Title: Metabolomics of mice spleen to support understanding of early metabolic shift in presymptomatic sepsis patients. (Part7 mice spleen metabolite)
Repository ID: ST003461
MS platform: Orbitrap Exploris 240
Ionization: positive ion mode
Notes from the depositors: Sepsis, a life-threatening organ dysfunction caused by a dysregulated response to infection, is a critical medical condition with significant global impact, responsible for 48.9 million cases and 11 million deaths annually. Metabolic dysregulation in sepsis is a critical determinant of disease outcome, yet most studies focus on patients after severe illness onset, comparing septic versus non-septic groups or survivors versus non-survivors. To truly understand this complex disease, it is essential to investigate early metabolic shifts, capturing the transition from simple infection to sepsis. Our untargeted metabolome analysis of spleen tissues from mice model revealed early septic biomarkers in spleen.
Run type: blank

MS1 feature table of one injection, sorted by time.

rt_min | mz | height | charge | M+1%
14.43 | 341.268 | 8.9e4 | - | -
14.43 | 117.018 | 7.4e4 | - | -
14.43 | 106.086 | 7.3e4 | - | -
14.43 | 193.970 | 6.9e4 | - | -
14.43 | 288.290 | 6.6e4 | - | -
14.43 | 196.126 | 6.4e4 | - | -
14.43 | 152.969 | 6.0e4 | - | -
14.43 | 549.455 | 5.7e4 | - | -
14.44 | 475.173 | 1.0e5 | - | -
14.44 | 98.079 | 9.3e4 | - | -
14.44 | 684.203 | 7.6e4 | - | -
14.44 | 563.466 | 7.3e4 | - | -
14.44 | 125.032 | 7.0e4 | - | -
14.44 | 365.303 | 6.7e4 | - | -
14.44 | 804.488 | 6.5e4 | - | -
14.44 | 187.096 | 5.9e4 | - | -
14.46 | 614.572 | 8.7e4 | - | -
14.46 | 229.199 | 5.3e4 | - | -
14.47 | 356.279 | 1.5e5 | - | -
14.47 | 258.214 | 8.7e4 | - | -
14.47 | 183.174 | 7.9e4 | - | -
14.47 | 244.227 | 7.3e4 | - | -
14.47 | 185.154 | 7.1e4 | - | -
14.47 | 700.262 | 6.3e4 | - | -
14.47 | 352.306 | 6.0e4 | - | -
14.48 | 139.075 | 8.4e4 | - | -
14.48 | 210.110 | 8.1e4 | - | -
14.48 | 565.855 | 8.1e4 | - | -
14.48 | 313.178 | 7.8e4 | - | -
14.48 | 265.180 | 7.6e4 | - | -
14.48 | 127.075 | 7.2e4 | - | -
14.48 | 233.175 | 6.8e4 | - | -
14.49 | 197.117 | 7.9e4 | - | -
14.49 | 506.191 | 7.8e4 | - | -
14.49 | 297.242 | 7.6e4 | - | -
14.49 | 267.268 | 7.0e4 | - | -
14.49 | 440.268 | 6.4e4 | - | -
14.50 | 810.601 | 8.0e4 | - | -
14.50 | 187.133 | 7.6e4 | - | -
14.50 | 199.133 | 7.3e4 | - | -
14.50 | 285.206 | 7.1e4 | - | -
14.51 | 361.222 | 6.7e4 | - | -
14.51 | 230.183 | 6.4e4 | - | -
14.51 | 282.204 | 6.4e4 | - | -
14.51 | 154.123 | 6.1e4 | - | -
14.51 | 207.174 | 5.7e4 | - | -
14.52 | 142.123 | 6.7e4 | - | -
14.52 | 152.969 | 6.2e4 | - | -
14.52 | 175.097 | 5.9e4 | - | -
14.52 | 328.012 | 5.6e4 | - | -
14.52 | 620.530 | 5.5e4 | - | -
14.53 | 489.314 | 7.6e4 | - | -
14.53 | 591.496 | 6.5e4 | - | -
14.53 | 331.889 | 6.1e4 | - | -
14.53 | 347.126 | 4.8e4 | - | -
14.55 | 422.311 | 6.8e4 | - | -
14.55 | 67.054 | 6.2e4 | - | -
14.55 | 196.126 | 6.0e4 | - | -
14.56 | 549.507 | 7.4e4 | - | -
14.56 | 246.178 | 6.8e4 | - | -
14.56 | 394.352 | 6.6e4 | - | -
14.58 | 397.272 | 6.7e4 | - | -
14.58 | 637.468 | 6.3e4 | - | -
14.58 | 218.212 | 5.8e4 | - | -
14.59 | 199.133 | 8.3e4 | - | -
14.59 | 225.110 | 5.8e4 | - | -
14.59 | 245.051 | 5.6e4 | - | -
14.60 | 213.185 | 7.1e4 | - | -
14.60 | 119.086 | 5.4e4 | - | -
14.60 | 336.311 | 5.2e4 | - | -
14.61 | 380.301 | 6.1e4 | - | -
14.61 | 253.946 | 5.5e4 | - | -
14.61 | 556.442 | 5.5e4 | - | -
14.61 | 332.290 | 5.2e4 | - | -
14.62 | 701.410 | 7.7e4 | - | -
14.62 | 326.147 | 6.1e4 | - | -
14.63 | 617.384 | 5.7e4 | - | -
14.64 | 334.308 | 1.3e5 | - | -
14.64 | 369.384 | 8.5e4 | - | -
14.64 | 467.301 | 7.6e4 | - | -
14.64 | 106.086 | 5.8e4 | - | -
14.65 | 156.102 | 6.2e4 | - | -
14.65 | 233.175 | 5.8e4 | - | -
14.65 | 452.395 | 5.6e4 | - | -
14.66 | 187.096 | 6.3e4 | - | -
14.66 | 177.956 | 5.7e4 | - | -
14.67 | 314.333 | 8.3e4 | - | -
14.67 | 150.112 | 6.7e4 | - | -
14.67 | 297.242 | 6.4e4 | - | -
14.67 | 206.988 | 5.8e4 | - | -
14.69 | 471.795 | 8.3e4 | - | -
14.69 | 129.048 | 7.3e4 | - | -
14.69 | 291.195 | 6.7e4 | - | -
14.69 | 472.780 | 6.4e4 | - | -
14.69 | 440.869 | 5.6e4 | - | -
14.69 | 481.890 | 5.5e4 | - | -
14.70 | 440.267 | 7.0e4 | - | -
14.70 | 309.241 | 6.3e4 | - | -
14.70 | 93.070 | 5.8e4 | - | -
14.70 | 225.110 | 5.3e4 | - | -
14.70 | 133.961 | 5.1e4 | - | -
14.71 | 121.101 | 9.1e4 | - | -
14.71 | 113.096 | 7.6e4 | - | -
14.71 | 282.204 | 6.7e4 | - | -
14.71 | 804.489 | 6.5e4 | - | -
14.72 | 199.133 | 6.4e4 | - | -
14.72 | 88.022 | 6.4e4 | - | -
14.72 | 830.569 | 5.8e4 | - | -
14.72 | 672.411 | 5.6e4 | - | -
14.72 | 608.385 | 5.5e4 | - | -
14.73 | 296.899 | 7.6e4 | - | -
14.73 | 477.802 | 5.8e4 | - | -
14.74 | 716.437 | 6.5e4 | - | -
14.74 | 656.402 | 5.1e4 | - | -
14.74 | 119.085 | 4.7e4 | - | -
14.75 | 177.112 | 7.6e4 | - | -
14.75 | 152.107 | 6.1e4 | - | -
14.75 | 230.183 | 5.5e4 | - | -
14.75 | 203.107 | 5.2e4 | - | -
14.76 | 565.855 | 7.4e4 | - | -
14.76 | 551.345 | 7.0e4 | - | -
14.76 | 97.101 | 5.8e4 | - | -
14.76 | 184.133 | 5.5e4 | - | -
14.76 | 269.174 | 5.4e4 | - | -
14.77 | 163.075 | 7.0e4 | - | -
14.77 | 135.102 | 6.1e4 | - | -
14.77 | 114.066 | 5.9e4 | - | -
14.79 | 215.127 | 6.3e4 | - | -
14.79 | 246.243 | 5.6e4 | - | -
14.80 | 555.354 | 5.8e4 | - | -
14.80 | 700.261 | 5.3e4 | - | -
14.81 | 168.102 | 6.8e4 | - | -
14.81 | 719.703 | 6.5e4 | - | -
14.81 | 121.954 | 5.6e4 | - | -
14.81 | 304.942 | 5.3e4 | - | -
14.82 | 129.048 | 6.4e4 | - | -
14.82 | 366.373 | 6.1e4 | - | -
14.82 | 532.710 | 5.5e4 | - | -
14.83 | 412.378 | 2.8e5 | 1 | 27
14.83 | 595.372 | 7.3e4 | - | -
14.83 | 207.159 | 7.0e4 | - | -
14.83 | 185.154 | 6.1e4 | - | -
14.83 | 211.094 | 5.9e4 | - | -
14.83 | 440.870 | 5.0e4 | - | -
14.84 | 518.812 | 7.4e4 | - | -
14.84 | 600.698 | 7.3e4 | - | -
14.85 | 469.296 | 7.1e4 | - | -
14.85 | 155.047 | 6.8e4 | - | -
14.85 | 472.780 | 5.8e4 | - | -
14.85 | 352.306 | 5.6e4 | - | -
14.85 | 278.246 | 5.1e4 | - | -
14.86 | 609.881 | 7.8e4 | - | -
14.86 | 448.350 | 7.2e4 | - | -
14.86 | 350.326 | 6.5e4 | - | -
14.86 | 331.889 | 6.5e4 | - | -
14.86 | 287.269 | 6.0e4 | - | -
14.87 | 431.777 | 6.9e4 | - | -
14.87 | 313.178 | 6.2e4 | - | -
14.88 | 380.337 | 6.6e4 | - | -
14.88 | 67.054 | 5.5e4 | - | -
14.89 | 305.245 | 7.2e4 | - | -
14.89 | 365.303 | 6.7e4 | - | -
14.89 | 319.284 | 6.4e4 | - | -
14.89 | 237.148 | 5.5e4 | - | -
14.91 | 242.211 | 7.6e4 | - | -
14.91 | 114.055 | 6.3e4 | - | -
14.91 | 691.351 | 5.9e4 | - | -
14.92 | 229.199 | 7.4e4 | - | -
14.92 | 97.101 | 6.3e4 | - | -
14.93 | 631.193 | 7.1e4 | - | -
14.94 | 439.380 | 6.2e4 | - | -
